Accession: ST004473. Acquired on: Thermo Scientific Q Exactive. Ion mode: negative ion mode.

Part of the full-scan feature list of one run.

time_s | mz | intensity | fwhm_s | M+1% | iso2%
238 | 299.187 | 2.5e4 | 4 | - | -
238 | 205.054 | 2.4e4 | 4 | - | -
238 | 257.176 | 2.1e4 | 6 | - | -
238 | 135.895 | 2.0e4 | 3 | - | -
238 | 329.234 | 2.0e4 | 4 | - | -
238 | 257.140 | 1.8e4 | 4 | - | -
238 | 243.160 | 1.8e4 | 4 | - | -
238 | 245.103 | 1.6e4 | 4 | - | -
238 | 268.050 | 1.5e4 | 3 | - | -
238 | 193.108 | 5.5e4 | 4 | - | -
238 | 96.970 | 5.1e4 | 4 | - | -
238 | 74.962 | 4.8e4 | 6 | - | -
238 | 357.156 | 4.0e4 | 4 | - | -
238 | 208.935 | 3.9e4 | 5 | - | -
238 | 87.003 | 3.3e4 | 5 | - | -
238 | 309.192 | 3.1e4 | 4 | - | -
238 | 96.960 | 3.0e4 | 24 | - | -
238 | 112.090 | 3.0e4 | 85 | - | -
238 | 130.095 | 2.4e4 | 241 | - | -
238 | 217.012 | 2.3e4 | 4 | - | -
238 | 231.088 | 2.1e4 | 10 | - | -
238 | 225.113 | 2.0e4 | 4 | - | -
238 | 98.967 | 2.0e4 | 3 | - | -
238 | 76.959 | 1.8e4 | 4 | - | -
238 | 72.993 | 1.8e4 | 103 | - | -
238 | 241.108 | 1.8e4 | 7 | - | -
238 | 115.110 | 1.4e4 | 96 | - | -
238 | 219.124 | 1.3e4 | 3 | - | -
239 | 375.182 | 3.5e4 | 5 | - | -
239 | 102.064 | 2.9e4 | 38 | - | -
239 | 83.036 | 2.3e4 | 8 | - | -
239 | 173.045 | 2.1e4 | 26 | - | -
239 | 126.056 | 1.9e4 | 270 | - | -
239 | 210.932 | 1.8e4 | 3 | - | -
239 | 215.129 | 1.7e4 | 8 | - | -
239 | 118.970 | 1.5e4 | 3 | - | -
239 | 216.881 | 1.4e4 | 58 | - | -
240 | 194.906 | 5.8e4 | 51 | - | -
240 | 80.012 | 2.1e4 | 187 | - | -
240 | 158.082 | 2.1e4 | 134 | - | -
242 | 78.967 | 3.4e4 | 176 | - | -
242 | 358.881 | 1.7e4 | 58 | - | -
242 | 313.931 | 1.5e4 | 18 | - | -
242 | 416.023 | 1.4e4 | 24 | - | -
244 | 143.991 | 5.8e4 | 62 | - | -
244 | 278.001 | 2.8e4 | 40 | - | -
244 | 74.033 | 2.6e4 | 256 | - | -
244 | 236.953 | 2.1e4 | 45 | - | -
244 | 225.161 | 1.7e4 | 6 | - | -
244 | 157.976 | 1.5e4 | 63 | - | -
244 | 421.877 | 1.5e4 | 11 | - | -
244 | 148.970 | 1.3e4 | 15 | - | -
244 | 85.004 | 1.1e4 | 7 | - | -
245 | 245.895 | 4.7e4 | 15 | - | -
245 | 91.030 | 3.7e4 | 11 | - | -
245 | 209.949 | 3.6e4 | 13 | - | -
245 | 183.984 | 3.5e4 | 22 | - | -
245 | 186.959 | 2.3e4 | 12 | - | -
245 | 107.044 | 2.0e4 | 60 | - | -
245 | 146.909 | 1.6e4 | 25 | - | -
245 | 147.023 | 1.4e4 | 15 | - | -
245 | 88.015 | 1.3e4 | 10 | - | -
245 | 231.944 | 1.1e4 | 6 | - | -
247 | 123.989 | 4.7e4 | 47 | - | -
247 | 86.025 | 1.6e4 | 10 | - | -
247 | 127.051 | 1.5e4 | 39 | - | -
247 | 273.917 | 1.4e4 | 73 | - | -
247 | 292.923 | 1.2e4 | 7 | - | -
247 | 223.083 | 1.1e4 | 36 | - | -
248 | 145.971 | 2.5e4 | 84 | - | -
250 | 91.030 | 4.7e4 | 13 | - | -
250 | 107.036 | 4.6e4 | 13 | - | -
250 | 120.057 | 3.1e4 | 15 | - | -
250 | 124.052 | 2.7e4 | 83 | - | -
250 | 138.067 | 1.8e4 | 62 | - | -
250 | 252.931 | 1.8e4 | 27 | - | -
250 | 93.009 | 1.6e4 | 88 | - | -
250 | 138.056 | 1.0e4 | 27 | - | -
251 | 140.963 | 3.4e4 | 38 | - | -
251 | 154.940 | 2.5e4 | 47 | - | -
251 | 118.975 | 2.4e4 | 39 | - | -
251 | 201.026 | 2.0e4 | 52 | - | -
251 | 249.956 | 1.7e4 | 63 | - | -
251 | 253.093 | 1.5e4 | 61 | - | -
251 | 237.951 | 1.5e4 | 16 | - | -
251 | 115.031 | 1.3e4 | 48 | - | -
251 | 198.965 | 1.1e4 | 9 | - | -
251 | 289.949 | 1.0e4 | 13 | - | -
251 | 133.066 | 9.5e3 | 12 | - | -
253 | 173.957 | 4.8e4 | 139 | - | -
253 | 114.936 | 2.1e4 | 78 | - | -
253 | 303.233 | 1.9e4 | 82 | - | -
253 | 220.945 | 1.1e4 | 13 | - | -
253 | 260.918 | 1.0e4 | 19 | - | -
253 | 128.018 | 1.0e4 | 18 | - | -
253 | 122.037 | 1.0e4 | 15 | - | -
254 | 141.070 | 3.4e4 | 10 | - | -
254 | 116.043 | 1.6e4 | 161 | - | -
254 | 118.970 | 1.4e4 | 25 | - | -
254 | 137.061 | 1.2e4 | 30 | - | -
